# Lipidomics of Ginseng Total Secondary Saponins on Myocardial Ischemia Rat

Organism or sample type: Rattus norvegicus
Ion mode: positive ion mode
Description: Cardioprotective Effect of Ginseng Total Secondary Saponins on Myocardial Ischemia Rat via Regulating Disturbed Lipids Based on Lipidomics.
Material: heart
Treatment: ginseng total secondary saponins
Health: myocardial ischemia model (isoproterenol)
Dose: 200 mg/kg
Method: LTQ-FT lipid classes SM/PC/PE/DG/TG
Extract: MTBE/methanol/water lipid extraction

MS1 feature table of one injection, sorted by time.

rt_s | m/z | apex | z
399 | 664.293 | 4.0e3 | -
405 | 468.309 | 7.6e3 | -
405 | 669.214 | 3.0e3 | -
410 | 647.233 | 5.4e3 | -
419 | 927.661 | 6.6e3 | 1
421 | 524.277 | 1.0e4 | -
422 | 809.621 | 5.7e3 | -
423 | 603.293 | 8.6e3 | -
424 | 816.585 | 3.4e3 | -
426 | 516.306 | 5.1e3 | -
427 | 416.337 | 9.8e3 | -
427 | 544.264 | 6.8e3 | -
428 | 592.264 | 9.9e3 | -
433 | 619.284 | 9.6e3 | -
433 | 579.293 | 5.9e3 | -
433 | 696.537 | 4.4e3 | -
434 | 665.266 | 7.2e3 | -
434 | 454.353 | 5.1e3 | -
437 | 482.324 | 9.4e3 | -
437 | 516.306 | 5.7e3 | -
441 | 478.321 | 7.4e3 | -
485 | 522.321 | 9.1e3 | -
495 | 522.326 | 8.8e3 | -
499 | 522.384 | 6.3e3 | -
503 | 530.279 | 5.2e3 | -
505 | 531.314 | 6.1e3 | -
513 | 793.597 | 8.8e3 | -
516 | 645.298 | 8.3e3 | -
521 | 748.266 | 8.0e3 | -
522 | 702.496 | 8.6e3 | -
522 | 484.399 | 7.9e3 | -
523 | 927.660 | 6.0e3 | -
524 | 642.212 | 9.8e3 | -
524 | 809.621 | 3.5e3 | -
526 | 841.385 | 9.5e3 | -
532 | 404.236 | 4.2e3 | -
533 | 927.661 | 9.4e3 | -
537 | 809.620 | 5.8e3 | -
538 | 710.199 | 3.9e3 | -
544 | 680.515 | 8.8e3 | -
562 | 559.358 | 9.4e3 | -
563 | 927.661 | 8.3e3 | -
563 | 485.264 | 7.3e3 | -
566 | 928.666 | 5.2e3 | -
566 | 816.584 | 4.8e3 | -
569 | 511.395 | 4.5e3 | -
573 | 502.293 | 4.5e3 | -
575 | 426.218 | 5.0e3 | -
577 | 536.248 | 4.7e3 | -
583 | 541.204 | 3.0e3 | -
584 | 600.238 | 1.0e4 | -
585 | 809.621 | 6.9e3 | -
585 | 816.583 | 4.4e3 | -
587 | 404.236 | 2.8e3 | -
588 | 439.282 | 9.5e3 | -
594 | 600.238 | 1.0e4 | 1
596 | 456.405 | 4.7e3 | -
600 | 482.324 | 3.6e3 | -
601 | 815.337 | 9.2e3 | -
601 | 487.279 | 3.7e3 | -
603 | 696.538 | 6.5e3 | -
603 | 404.236 | 5.5e3 | -
603 | 444.264 | 5.4e3 | -
606 | 426.218 | 6.2e3 | -
606 | 408.308 | 5.5e3 | -
606 | 441.189 | 3.4e3 | -
606 | 713.248 | 2.2e3 | -
609 | 578.418 | 3.9e3 | -
611 | 590.237 | 2.9e3 | -
612 | 816.584 | 4.5e3 | -
613 | 536.371 | 6.3e3 | -
622 | 496.436 | 7.8e3 | -
625 | 502.293 | 6.1e3 | -
626 | 566.418 | 8.4e3 | -
634 | 404.236 | 8.3e3 | -
636 | 490.426 | 4.5e3 | -
642 | 413.266 | 8.9e3 | -
642 | 484.436 | 8.5e3 | -
642 | 809.621 | 6.6e3 | -
642 | 990.545 | 5.7e3 | -
644 | 502.293 | 6.4e3 | -
647 | 969.482 | 6.7e3 | -
652 | 696.537 | 4.8e3 | -
652 | 559.417 | 4.0e3 | -
657 | 526.293 | 4.9e3 | -
660 | 477.394 | 9.6e3 | -
661 | 413.257 | 7.1e3 | -
663 | 803.511 | 5.1e3 | 1
667 | 815.491 | 6.7e3 | -
667 | 404.236 | 5.8e3 | -
669 | 928.539 | 6.2e3 | -
679 | 883.490 | 9.4e3 | -
687 | 910.466 | 6.4e3 | -
691 | 908.542 | 1.0e4 | -
692 | 869.513 | 1.0e4 | -
696 | 798.587 | 8.5e3 | -
824 | 783.573 | 1.0e4 | -
831 | 793.556 | 6.0e3 | -
832 | 810.625 | 8.3e3 | -
837 | 403.232 | 8.1e3 | -
